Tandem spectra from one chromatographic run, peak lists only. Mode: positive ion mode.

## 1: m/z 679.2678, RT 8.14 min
337.112	49
338.115	9
365.144	100
366.148	24

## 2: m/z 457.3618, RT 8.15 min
95.090	1
121.105	1
133.104	1
149.062	1
215.136	1
421.357	2
437.339	1
439.330	2
439.369	1
455.345	23
457.362	100

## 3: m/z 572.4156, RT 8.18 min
99.083	11
115.077	14
117.094	21
175.138	14
233.180	11
261.116	22
331.214	19
337.113	37
338.112	11
365.146	16
389.262	30
445.289	10
447.303	20
505.344	16
563.387	19
569.415	100
569.891	14
570.420	47

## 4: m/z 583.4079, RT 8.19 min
117.094	3
173.136	1
175.135	2
187.138	1
285.008	2
337.112	2
355.076	1
389.267	2
447.302	2
505.350	2
563.383	2
580.396	2
580.890	1
581.407	5
583.407	100

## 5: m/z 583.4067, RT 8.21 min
148.004	2
152.998	2
162.980	2
180.992	6
199.004	2
235.005	5
263.000	11
264.002	4
265.003	2
267.162	3
295.081	2
320.067	2
323.090	2
337.117	4
580.391	3
581.412	5
583.408	100

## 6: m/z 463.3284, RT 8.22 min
133.107	7
135.119	8
159.122	5
208.073	5
339.273	6
461.332	27
463.328	100

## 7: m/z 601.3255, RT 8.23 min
177.033	3
179.072	14
259.039	16
315.104	39
316.106	6
443.190	4
445.211	2
471.188	10
472.191	2
499.255	11
500.258	3
501.269	5
527.250	16
528.254	4
545.263	17
546.266	4
599.428	4
601.325	100

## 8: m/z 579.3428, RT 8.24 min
152.998	7
162.982	8
180.994	47
191.014	4
199.004	11
216.994	7
219.009	8
235.006	37
237.057	9
244.990	21
263.001	100
264.005	8
281.011	4
293.122	4
319.065	14
375.128	6
393.139	4
449.204	8

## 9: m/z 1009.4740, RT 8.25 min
89.062	2
133.090	4
147.051	2
177.116	2
355.074	6
356.078	10
357.075	14
358.071	3
601.325	7
602.326	3
1005.552	2
1005.684	3
1006.526	4
1006.698	3
1007.657	2
1007.709	3
1009.477	100

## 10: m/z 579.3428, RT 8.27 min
152.997	7
162.982	9
180.993	51
199.004	9
216.994	7
219.010	10
235.005	34
237.057	10
244.989	21
263.000	100
264.004	9
281.012	3
291.069	4
319.064	16
337.075	3
375.129	5
393.139	5
449.204	8

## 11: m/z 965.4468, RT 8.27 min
89.061	1
133.088	3
147.049	1
191.079	1
355.077	7
356.078	7
357.076	9
358.074	3
375.091	1
601.321	3
961.502	1
961.668	2
962.470	1
962.515	2
962.679	2
963.524	1
963.668	2
965.447	100

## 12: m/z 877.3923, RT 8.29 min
89.063	1
133.089	1
147.050	1
177.115	1
285.016	1
286.015	1
287.014	1
355.077	5
356.078	8
357.075	10
358.076	3
359.073	1
374.091	1
375.087	1
873.436	1
874.434	1
875.440	1
877.392	100

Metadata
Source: Homo sapiens
Acquired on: maXis
Preparation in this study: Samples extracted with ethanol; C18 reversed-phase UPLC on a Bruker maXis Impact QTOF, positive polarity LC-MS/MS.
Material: feces
Method: C18 RP-UPLC maXis Impact positive mode
Clinical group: healthy late preterm infant
